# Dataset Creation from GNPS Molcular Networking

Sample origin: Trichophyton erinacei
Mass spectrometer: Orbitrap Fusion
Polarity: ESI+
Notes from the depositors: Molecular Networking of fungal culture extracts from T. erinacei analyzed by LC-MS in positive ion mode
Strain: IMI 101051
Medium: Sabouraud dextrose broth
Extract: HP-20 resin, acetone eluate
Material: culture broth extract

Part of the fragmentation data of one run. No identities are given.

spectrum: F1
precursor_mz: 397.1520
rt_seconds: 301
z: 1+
m/e	RelativeIntensity
235.101	999
236.045	183
253.134	145
254.206	103
282.203	517
283.092	170
307.220	116
334.107	113
337.341	162
348.370	117
349.186	127
350.123	150
351.092	222
353.118	126
359.976	106
367.115	123
368.140	428
369.237	394
378.135	542
379.192	833
380.086	712
380.974	118

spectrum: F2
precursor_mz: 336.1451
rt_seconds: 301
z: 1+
m/e	RelativeIntensity
120.089	50
143.080	419
166.042	103
171.059	999
172.044	44
189.052	91
223.154	314
290.248	24
318.104	171

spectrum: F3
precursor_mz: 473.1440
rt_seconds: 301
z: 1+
m/e	RelativeIntensity
250.049	273
251.054	51
290.200	27
325.201	61
328.141	39
329.128	101
357.070	29
375.196	43
406.265	251
407.132	571
408.023	34
427.123	38
428.165	66
436.197	126
437.155	95
438.085	32
443.404	32
444.201	194
445.209	141
454.259	458
455.182	999
456.091	97

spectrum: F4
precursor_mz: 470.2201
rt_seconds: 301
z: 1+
m/e	RelativeIntensity
301.203	27
306.036	21
326.154	65
327.172	31
356.950	42
358.165	21
396.221	29
404.157	205
405.172	226
410.235	28
417.182	33
423.120	49
425.324	28
426.044	43
434.287	131
435.222	248
442.164	44
443.143	26
451.357	36
452.210	999
453.186	438
454.059	68

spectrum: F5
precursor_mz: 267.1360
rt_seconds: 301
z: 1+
m/e	RelativeIntensity
182.070	262
195.087	92
197.089	137
198.094	42
205.993	50
207.122	211
208.035	432
209.093	157
219.180	87
220.163	59
221.142	299
222.142	258
223.064	121
224.045	80
236.115	60
237.079	999
238.013	310
239.100	187
240.084	61
248.105	116
249.134	375
250.100	179

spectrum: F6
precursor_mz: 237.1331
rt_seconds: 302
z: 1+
m/e	RelativeIntensity
182.054	22
193.095	34
194.086	26
195.079	53
206.002	34
207.068	121
208.092	147
209.110	555
210.169	153
218.084	30
219.110	999
220.099	195
221.092	29
222.104	55
235.095	24

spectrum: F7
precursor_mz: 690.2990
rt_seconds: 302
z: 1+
m/e	RelativeIntensity
406.229	151
407.262	42
425.183	21
434.203	378
435.226	86
453.196	103
491.246	360
492.263	105
508.340	41
534.241	92
535.188	23
562.272	582
563.249	126
615.376	35
633.299	999
634.274	285
635.351	28
644.265	28
662.289	257
663.274	71
672.313	135
673.332	31

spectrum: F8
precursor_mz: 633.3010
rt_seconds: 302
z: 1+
m/e	RelativeIntensity
396.252	37
406.267	48
434.199	149
435.135	25
491.311	98
534.262	36
562.290	999
563.259	134
605.326	140
615.227	24

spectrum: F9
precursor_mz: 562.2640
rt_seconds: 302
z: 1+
m/e	RelativeIntensity
325.069	22
406.164	30
434.251	170
435.198	34
491.225	999
492.259	267
506.383	21
534.271	394
535.194	64

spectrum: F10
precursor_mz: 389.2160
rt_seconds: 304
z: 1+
m/e	RelativeIntensity
245.174	118
323.198	641
324.039	38
353.169	66
370.426	37
371.187	999
372.121	49

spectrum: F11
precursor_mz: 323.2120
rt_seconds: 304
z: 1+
m/e	RelativeIntensity
135.033	28
164.128	417
165.116	56
210.149	430
211.061	35
277.223	999
278.195	239
305.163	20

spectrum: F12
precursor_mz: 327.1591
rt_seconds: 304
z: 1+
m/e	RelativeIntensity
195.025	188
197.079	125
206.086	47
207.071	119
209.099	72
211.117	51
219.088	521
220.018	80
221.072	83
225.110	46
236.133	44
237.086	999
238.140	81
245.094	44
249.009	86
261.127	72
267.161	196
297.170	73
298.158	82
299.099	58
308.083	80
309.068	454

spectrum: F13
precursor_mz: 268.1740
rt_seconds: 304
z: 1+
m/e	RelativeIntensity
155.086	193
211.144	95
240.225	999

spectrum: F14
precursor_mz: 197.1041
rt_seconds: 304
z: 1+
m/e	RelativeIntensity
106.102	55
114.055	64
123.955	123
143.097	98
150.161	668
151.073	182
152.121	203
152.927	154
167.107	707
169.125	999
171.026	466
188.951	80
190.031	742
191.040	189
191.990	238
193.153	83

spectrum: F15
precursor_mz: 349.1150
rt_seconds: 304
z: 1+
m/e	RelativeIntensity
173.103	117
202.067	324
205.113	105
223.113	302
224.116	87
229.133	360
229.972	101
271.185	127
276.052	90
285.188	181
301.126	131
303.128	123
304.196	110
305.962	88
307.226	95
313.286	95
320.046	99
321.087	130
330.068	237
331.116	999
332.180	544
333.167	97

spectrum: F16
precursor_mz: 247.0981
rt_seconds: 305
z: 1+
m/e	RelativeIntensity
144.134	261
185.091	93
186.090	103
187.921	75
201.152	81
202.145	94
205.035	26
229.106	999
230.054	415
231.062	43
243.138	21

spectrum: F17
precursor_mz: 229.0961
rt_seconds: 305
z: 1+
m/e	RelativeIntensity
112.083	28
143.975	37
156.046	751
156.944	72
168.071	489
169.159	99
170.048	193
183.054	999
184.044	181
185.132	214
193.875	27
201.022	101
202.219	32
211.155	31
212.098	80

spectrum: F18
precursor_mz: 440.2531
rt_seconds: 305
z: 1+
m/e	RelativeIntensity
215.049	29
226.098	21
254.150	33
284.234	26
306.102	42
377.155	302
378.227	86
394.243	67
404.128	61
405.130	209
406.172	55
412.227	251
413.185	69
422.272	999
423.250	204

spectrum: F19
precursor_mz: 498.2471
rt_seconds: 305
m/e	RelativeIntensity
272.154	79
312.315	46
336.118	54
354.204	52
422.279	44
423.356	42
431.225	61
432.142	160
444.199	238
452.164	43
461.210	123
462.173	999
463.051	88
467.203	54
468.255	51
469.247	54
470.243	110
475.755	45
479.254	372
480.242	614
481.187	70
488.675	45

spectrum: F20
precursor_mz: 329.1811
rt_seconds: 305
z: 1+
m/e	RelativeIntensity
127.165	47
155.093	145
175.070	37
226.158	241
227.089	85
254.089	999
255.063	142
300.129	30
311.069	73

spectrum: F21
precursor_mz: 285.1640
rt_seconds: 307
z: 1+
m/e	RelativeIntensity
195.169	999
196.082	148
207.139	207
208.117	40
224.127	31
225.115	135
249.114	56
255.089	30
267.100	168
268.126	30

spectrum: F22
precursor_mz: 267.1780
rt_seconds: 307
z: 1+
m/e	RelativeIntensity
181.089	48
182.085	440
183.201	110
195.051	171
196.049	80
197.066	249
198.043	47
206.048	69
207.096	999
208.082	808
209.114	202
219.099	145
221.124	420
222.112	126
223.142	332
224.112	118
237.115	270
238.015	108
239.071	279
240.188	56
249.086	772
250.062	308

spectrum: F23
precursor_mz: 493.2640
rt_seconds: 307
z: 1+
m/e	RelativeIntensity
212.105	20
226.172	36
255.092	23
268.260	38
283.118	83
294.136	35
325.183	46
351.213	148
352.300	56
380.151	172
396.241	98
406.185	106
420.247	40
422.214	63
447.327	43
448.234	81
465.282	999
466.294	244
475.254	539
476.284	147

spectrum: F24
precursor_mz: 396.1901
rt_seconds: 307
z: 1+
m/e	RelativeIntensity
169.097	37
226.109	157
254.148	21
297.159	767
299.128	36
309.213	21
325.261	26
351.162	28
368.194	999
369.099	103
378.280	119

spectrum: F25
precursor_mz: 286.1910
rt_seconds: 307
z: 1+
m/e	RelativeIntensity
116.101	36
171.052	42
183.202	485
184.202	52
189.101	72
211.196	999
212.190	122
257.205	21
258.207	44

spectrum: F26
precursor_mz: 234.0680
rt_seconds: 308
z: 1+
m/e	RelativeIntensity
120.092	36
146.072	43
160.123	29
175.079	74
176.049	37
188.081	999
189.068	41
203.132	52
204.126	659
205.106	50
206.090	56
216.082	163

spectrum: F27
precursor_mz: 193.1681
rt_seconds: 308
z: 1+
m/e	RelativeIntensity
70.061	50
81.985	52
83.981	23
120.115	39
121.101	26
123.047	46
132.067	23
135.989	31
136.933	51
147.081	44
148.985	482
149.959	83
151.143	999
152.145	52
164.157	55
164.955	76
166.038	93
174.095	47
175.163	67
176.058	48
177.147	505
178.121	26

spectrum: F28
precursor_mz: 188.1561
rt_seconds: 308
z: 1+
m/e	RelativeIntensity
92.025	29
105.053	999
117.045	30
117.952	35
120.130	40
132.093	123
132.992	30
144.955	27
146.026	169
160.074	277

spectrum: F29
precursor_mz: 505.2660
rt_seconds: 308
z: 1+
m/e	RelativeIntensity
183.125	21
220.113	37
238.112	65
268.156	56
408.172	22
420.254	266
421.168	68
448.217	999
449.229	258
450.114	20
459.217	26
460.195	25
469.241	25
476.322	27
477.240	313
478.268	86
486.231	89
487.173	77
488.189	57

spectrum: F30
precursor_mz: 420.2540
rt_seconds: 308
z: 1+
m/e	RelativeIntensity
153.162	118
163.111	27
183.165	559
184.210	55
185.228	44
208.148	76
210.131	110
220.094	172
236.074	92
238.101	778
239.039	125
239.727	20
307.216	110
308.227	43
335.190	572
336.088	149
392.218	999
393.184	316
402.236	35

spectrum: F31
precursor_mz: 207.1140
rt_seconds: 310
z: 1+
m/e	RelativeIntensity
121.002	20
181.149	112
193.077	999
197.949	37
200.767	24
202.910	61
204.165	30
205.015	49

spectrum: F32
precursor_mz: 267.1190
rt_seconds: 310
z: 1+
m/e	RelativeIntensity
181.179	59
182.101	480
183.066	83
195.109	152
197.062	219
198.082	49
206.061	129
207.095	999
208.157	598
209.136	167
219.017	62
221.148	330
222.043	108
223.167	269
224.091	122
237.159	392
238.147	131
239.193	341
240.037	85
248.015	69
249.106	741
250.047	190

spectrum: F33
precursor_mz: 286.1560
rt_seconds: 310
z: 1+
m/e	RelativeIntensity
127.117	308
132.174	152
155.046	999
156.116	59
268.263	21
269.112	25

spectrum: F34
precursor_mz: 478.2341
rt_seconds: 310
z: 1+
m/e	RelativeIntensity
268.129	36
361.313	43
363.103	33
364.088	52
365.217	37
389.090	37
404.231	48
405.148	31
409.147	999
410.221	142
432.125	44
433.178	35
440.996	35
442.340	34
449.123	47
450.206	107
451.140	116
459.133	132
460.129	213
461.078	139
462.247	42
469.188	40

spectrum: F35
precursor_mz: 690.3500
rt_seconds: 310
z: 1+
m/e	RelativeIntensity
406.214	142
407.192	26
434.212	306
435.223	110
453.268	124
491.213	435
492.189	84
508.213	46
534.313	99
561.283	24
562.281	501
563.236	130
605.294	51
615.299	54
633.313	999
634.326	347
644.302	66
645.442	27
662.300	422
663.253	115
672.262	137
673.304	54

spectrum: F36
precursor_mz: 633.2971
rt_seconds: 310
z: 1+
m/e	RelativeIntensity
396.209	51
406.295	39
434.197	180
435.210	25
491.250	87
534.261	50
561.539	22
562.244	999
563.285	132
605.327	138
615.231	29

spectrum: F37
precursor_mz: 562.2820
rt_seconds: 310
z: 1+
m/e	RelativeIntensity
325.199	23
406.125	33
434.240	258
435.216	55
491.299	999
492.275	295
493.343	33
534.269	387
535.233	132

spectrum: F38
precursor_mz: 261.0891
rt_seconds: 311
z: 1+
m/e	RelativeIntensity
191.112	73
200.067	147
204.142	88
205.011	253
205.986	128
213.121	70
214.141	432
215.143	527
216.173	236
217.156	189
218.127	157
219.057	383
220.120	80
230.074	78
231.106	163
232.125	622
233.112	999
234.055	185
242.068	777
243.108	602
244.250	152
256.014	71

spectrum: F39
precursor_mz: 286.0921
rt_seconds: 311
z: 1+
m/e	RelativeIntensity
170.129	27
195.107	999
196.088	765
197.097	307
207.115	225
208.121	200
209.120	114
220.144	34
224.160	38
225.140	150
226.085	139
227.012	64
237.041	68
237.987	50
249.047	50
250.105	40
255.083	33
256.173	47
258.063	29
267.131	140
268.083	179
269.067	115

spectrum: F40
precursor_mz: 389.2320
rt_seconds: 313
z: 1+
m/e	RelativeIntensity
245.194	105
323.207	654
324.142	55
353.166	62
370.284	30
371.233	999
372.185	79

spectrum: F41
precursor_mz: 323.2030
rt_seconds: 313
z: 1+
m/e	RelativeIntensity
117.126	20
135.012	28
164.152	413
165.108	63
210.182	416
211.137	38
277.178	999
278.197	223

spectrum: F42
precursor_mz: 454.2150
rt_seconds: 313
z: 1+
m/e	RelativeIntensity
284.148	91
311.183	91
323.049	76
355.158	82
364.148	81
366.021	87
379.237	79
380.173	77
391.085	73
393.002	73
395.095	72
406.268	272
407.194	124
408.080	77
409.092	209
411.102	136
425.156	186
426.213	156
427.205	235
435.240	510
436.172	999
437.159	576

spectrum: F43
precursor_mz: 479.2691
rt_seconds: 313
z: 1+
m/e	RelativeIntensity
226.200	86
254.056	70
280.274	43
283.199	157
284.097	36
311.244	61
337.183	204
338.153	44
380.131	131
381.067	39
382.193	144
392.224	173
393.222	32
408.232	93
422.160	81
423.085	44
433.213	68
434.170	89
451.252	999
452.241	355
461.249	598
462.213	225

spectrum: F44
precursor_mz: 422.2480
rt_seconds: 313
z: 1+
m/e	RelativeIntensity
169.093	63
197.081	58
198.070	25
223.128	24
226.100	77
250.156	89
254.053	116
254.895	28
280.205	61
323.239	20
325.212	67
335.161	102
351.098	29
361.077	20
377.329	32
392.804	26
394.266	999
395.268	278
404.190	240
405.200	57

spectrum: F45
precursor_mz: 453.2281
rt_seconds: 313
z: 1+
m/e	RelativeIntensity
226.180	26
269.205	26
283.069	53
285.013	26
297.201	49
311.156	68
325.163	73
351.282	47
354.173	243
355.127	63
356.290	32
382.231	81
383.156	25
408.262	112
409.036	74
410.184	29
423.743	27
425.213	811
426.210	181
434.217	100
435.219	999
436.239	243

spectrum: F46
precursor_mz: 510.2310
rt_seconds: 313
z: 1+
m/e	RelativeIntensity
337.090	25
339.168	23
353.092	22
382.212	29
394.211	41
396.136	45
410.168	47
411.098	105
435.144	41
436.167	30
439.024	27
452.138	30
453.135	54
465.279	78
467.069	36
481.218	67
482.227	339
483.258	57
484.243	21
491.210	290
492.225	999
493.261	121

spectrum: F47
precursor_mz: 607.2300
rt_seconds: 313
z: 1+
m/e	RelativeIntensity
410.270	146
435.270	298
436.118	206
492.231	348
504.096	143
535.322	146
540.227	370
542.563	218
552.257	149
553.051	160
558.022	161
560.717	164
563.891	189
570.424	308
571.166	227
576.889	139
578.132	186
580.231	212
588.269	999
589.243	789
590.184	661
598.382	280

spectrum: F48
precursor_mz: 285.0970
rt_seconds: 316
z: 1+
m/e	RelativeIntensity
195.115	999
196.126	175
207.120	186
208.151	44
224.086	42
225.129	123
226.031	25
237.097	23
249.081	57
255.152	26
267.120	153
268.208	39

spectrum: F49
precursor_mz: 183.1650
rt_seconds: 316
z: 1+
m/e	RelativeIntensity
55.037	21
84.074	57
129.086	85
138.126	999
139.096	28
155.091	614
166.070	23

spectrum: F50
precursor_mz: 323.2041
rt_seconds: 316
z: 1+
m/e	RelativeIntensity
117.151	24
135.056	25
138.121	27
164.088	351
165.060	49
210.142	441
211.083	37
277.210	999
278.175	212
305.149	45
306.112	24

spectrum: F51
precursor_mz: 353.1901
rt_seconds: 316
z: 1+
m/e	RelativeIntensity
158.150	218
196.101	95
210.083	102
237.141	128
255.144	147
264.104	335
279.254	89
282.166	222
305.185	999
306.208	480
307.173	536
308.130	302
310.135	91
311.131	178
318.068	178
323.212	664
324.199	304
325.165	714
326.127	217
334.111	369
335.133	881
336.122	654

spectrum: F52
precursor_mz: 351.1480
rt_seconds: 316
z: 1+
m/e	RelativeIntensity
222.085	123
236.092	156
238.085	111
254.021	156
266.107	627
280.017	114
291.140	187
292.110	351
293.208	131
303.263	237
305.131	203
306.148	318
307.259	193
308.090	329
309.085	178
315.179	140
316.158	320
323.186	332
324.211	281
333.207	790
334.144	999
335.124	147

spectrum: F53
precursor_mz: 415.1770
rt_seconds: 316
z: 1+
m/e	RelativeIntensity
150.031	192
168.135	376
177.074	214
205.069	163
274.135	152
280.185	149
302.156	186
318.101	233
330.162	304
355.123	132
358.123	252
359.117	143
369.132	835
370.179	405
379.103	143
385.142	290
386.126	321
387.133	887
388.146	248
396.205	545
397.188	999
398.127	439

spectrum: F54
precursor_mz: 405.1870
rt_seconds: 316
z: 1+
m/e	RelativeIntensity
161.165	23
189.175	213
191.121	50
201.044	83
217.096	112
218.047	22
219.065	38
241.164	24
285.107	21
298.192	999
299.150	104
330.102	56
336.176	114
337.086	25
376.078	39
377.175	34
378.345	31
387.081	94

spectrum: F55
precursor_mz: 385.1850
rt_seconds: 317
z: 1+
m/e	RelativeIntensity
120.023	172
138.024	999
139.124	115
146.129	152
166.086	172
202.150	82
214.087	60
220.089	68
231.205	116
269.098	69
320.243	62
327.072	58
328.996	61
337.969	58
339.171	414
340.130	287
341.190	102
357.322	94
358.167	85
366.117	118
367.034	88
368.071	152

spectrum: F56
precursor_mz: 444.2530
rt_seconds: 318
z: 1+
m/e	RelativeIntensity
186.146	45
226.121	32
269.113	63
297.169	269
298.121	69
316.144	22
328.128	24
345.249	21
371.240	39
373.219	25
375.103	22
399.230	496
400.130	153
401.120	42
416.238	999
417.251	261
426.202	452
427.174	134

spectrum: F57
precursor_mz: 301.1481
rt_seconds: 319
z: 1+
m/e	RelativeIntensity
127.134	114
147.088	42
155.040	318
198.134	78
226.115	999
226.926	85
244.064	60
283.146	158
284.111	51

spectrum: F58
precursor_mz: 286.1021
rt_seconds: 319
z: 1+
m/e	RelativeIntensity
127.073	307
132.077	118
155.035	999
156.055	39

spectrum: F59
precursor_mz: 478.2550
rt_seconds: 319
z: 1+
m/e	RelativeIntensity
240.159	40
311.195	36
349.034	36
364.068	51
366.186	56
389.164	110
393.049	49
400.035	71
406.140	53
408.159	44
409.255	999
410.167	215
412.957	59
431.099	49
434.111	78
442.241	87
449.197	92
450.243	58
451.371	38
459.233	180
460.212	376
461.249	218

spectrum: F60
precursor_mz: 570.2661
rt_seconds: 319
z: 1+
m/e	RelativeIntensity
245.146	43
335.164	27
352.258	46
392.152	126
393.168	38
399.149	148
400.153	36
416.210	438
417.192	69
438.208	20
456.181	199
457.159	45
473.244	37
479.252	26
488.262	24
506.257	999
507.226	275
552.288	101
553.257	55
